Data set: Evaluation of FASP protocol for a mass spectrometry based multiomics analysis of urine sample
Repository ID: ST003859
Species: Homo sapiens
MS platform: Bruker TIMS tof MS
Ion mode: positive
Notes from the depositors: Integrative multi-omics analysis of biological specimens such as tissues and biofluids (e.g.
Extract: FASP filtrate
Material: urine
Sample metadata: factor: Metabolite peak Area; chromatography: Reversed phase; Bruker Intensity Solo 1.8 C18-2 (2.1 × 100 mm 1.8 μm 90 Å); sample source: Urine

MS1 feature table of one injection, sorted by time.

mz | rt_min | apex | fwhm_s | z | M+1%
239.144 | 6.44 | 1.8e3 | 6 | - | -
332.129 | 6.45 | 4.9e3 | 6 | 1 | 28
85.027 | 6.45 | 3.1e3 | 4 | - | -
160.094 | 6.45 | 2.1e3 | 7 | - | -
251.135 | 6.45 | 2.1e3 | 6 | - | -
177.110 | 6.45 | 2.0e3 | 6 | - | -
153.052 | 6.46 | 4.4e3 | 7 | - | -
334.135 | 6.46 | 3.9e3 | 6 | 1 | 24
365.152 | 6.46 | 3.4e3 | 6 | 1 | 40
133.084 | 6.46 | 2.7e3 | 6 | - | -
212.089 | 6.46 | 2.3e3 | 7 | - | -
392.089 | 6.46 | 2.2e3 | 6 | - | -
371.090 | 6.46 | 1.9e3 | 6 | - | -
547.128 | 6.46 | 1.8e3 | 5 | - | -
118.063 | 6.47 | 3.0e3 | 4 | - | -
371.260 | 6.47 | 2.3e3 | 5 | - | -
146.058 | 6.47 | 5.5e3 | 6 | - | -
313.081 | 6.47 | 5.3e3 | 6 | - | -
428.153 | 6.47 | 2.4e3 | 6 | - | -
408.182 | 6.47 | 1.7e3 | 6 | - | -
165.016 | 6.47 | 1.7e3 | 6 | - | -
401.197 | 6.48 | 4.7e3 | 8 | 1 | 22
370.108 | 6.48 | 3.6e3 | 6 | - | -
287.193 | 6.48 | 2.5e3 | 5 | - | -
91.053 | 6.48 | 2.4e3 | 6 | - | -
629.712 | 6.48 | 2.1e3 | 5 | 2 | 67
257.182 | 6.48 | 1.8e3 | 4 | - | -
388.119 | 6.48 | 1.7e3 | 9 | - | -
194.078 | 6.49 | 9.2e3 | 7 | - | -
290.192 | 6.49 | 3.0e3 | 7 | - | -
275.156 | 6.49 | 2.2e3 | 6 | - | -
358.192 | 6.49 | 1.8e3 | 4 | - | -
326.168 | 6.50 | 4.5e3 | 9 | - | -
565.192 | 6.50 | 4.1e3 | 4 | 2 | 46
286.136 | 6.50 | 2.9e3 | 7 | - | -
405.127 | 6.50 | 2.8e3 | 10 | - | -
235.104 | 6.50 | 2.4e3 | 5 | - | -
480.227 | 6.50 | 2.0e3 | 3 | - | -
423.134 | 6.51 | 9.7e3 | 9 | 1 | 28
257.146 | 6.51 | 6.3e3 | 6 | 1 | 29
442.148 | 6.51 | 3.8e3 | 8 | - | -
247.104 | 6.51 | 2.3e3 | 10 | - | -
206.078 | 6.51 | 2.2e3 | 6 | - | -
297.138 | 6.51 | 2.1e3 | 6 | - | -
318.131 | 6.51 | 1.8e3 | 5 | - | -
61.006 | 6.52 | 4.2e3 | 11 | - | -
116.048 | 6.52 | 4.1e3 | 5 | - | -
511.196 | 6.52 | 1.7e3 | 6 | - | -
222.084 | 6.53 | 6.8e3 | 6 | - | -
164.068 | 6.53 | 6.1e3 | 7 | - | -
245.183 | 6.53 | 4.5e3 | 4 | - | -
260.055 | 6.53 | 2.9e3 | 6 | - | -
244.024 | 6.53 | 2.5e3 | 6 | - | -
46.065 | 6.53 | 2.4e3 | 8 | - | -
471.287 | 6.53 | 1.8e3 | 5 | - | -
181.083 | 6.53 | 1.8e3 | 7 | - | -
197.078 | 6.53 | 1.8e3 | 8 | - | -
322.087 | 6.54 | 7.0e3 | 7 | 1 | 20
260.088 | 6.54 | 5.2e3 | 7 | 1 | 19
259.097 | 6.54 | 4.7e3 | 4 | - | -
395.089 | 6.54 | 4.4e3 | 6 | 1 | 24
205.094 | 6.54 | 4.0e3 | 5 | - | -
357.123 | 6.54 | 3.4e3 | 7 | - | -
229.070 | 6.55 | 7.5e3 | 6 | - | -
304.207 | 6.55 | 7.3e3 | 4 | 1 | 19
164.035 | 6.55 | 4.9e3 | 6 | - | -
390.134 | 6.55 | 4.2e3 | 6 | - | -
363.158 | 6.55 | 3.5e3 | 6 | 1 | 20
230.077 | 6.55 | 2.9e3 | 6 | - | -
147.053 | 6.55 | 2.6e3 | 6 | - | -
259.166 | 6.55 | 2.6e3 | 3 | - | -
268.187 | 6.55 | 2.2e3 | 4 | - | -
199.094 | 6.55 | 2.1e3 | 7 | - | -
278.145 | 6.55 | 2.1e3 | 5 | - | -
286.067 | 6.55 | 2.0e3 | 7 | - | -
319.098 | 6.56 | 8.9e3 | 7 | - | -
341.079 | 6.56 | 6.1e3 | 7 | 1 | 16
81.032 | 6.56 | 5.2e3 | 5 | - | -
255.130 | 6.56 | 5.1e3 | 6 | 1 | 15
272.089 | 6.56 | 5.0e3 | 6 | - | -
250.107 | 6.56 | 3.3e3 | 6 | - | -
405.180 | 6.56 | 3.1e3 | 5 | 1 | 28
163.037 | 6.56 | 3.1e3 | 7 | - | -
72.080 | 6.56 | 3.0e3 | 13 | - | -
281.144 | 6.56 | 2.7e3 | 4 | - | -
358.200 | 6.56 | 2.6e3 | 5 | - | -
268.161 | 6.56 | 2.4e3 | 4 | - | -
463.125 | 6.56 | 2.3e3 | 11 | - | -
296.156 | 6.56 | 2.1e3 | 5 | - | -
353.082 | 6.56 | 1.9e3 | 11 | - | -
283.162 | 6.56 | 1.9e3 | 5 | - | -
407.215 | 6.57 | 6.6e3 | 3 | 1 | 21
391.151 | 6.57 | 4.4e3 | 9 | - | -
249.119 | 6.57 | 3.3e3 | 6 | - | -
323.149 | 6.57 | 2.6e3 | 5 | - | -
197.089 | 6.57 | 2.2e3 | 4 | - | -
227.125 | 6.57 | 2.1e3 | 10 | - | -
122.025 | 6.57 | 1.9e3 | 6 | - | -
372.142 | 6.57 | 1.8e3 | 6 | - | -
283.124 | 6.57 | 1.8e3 | 6 | - | -
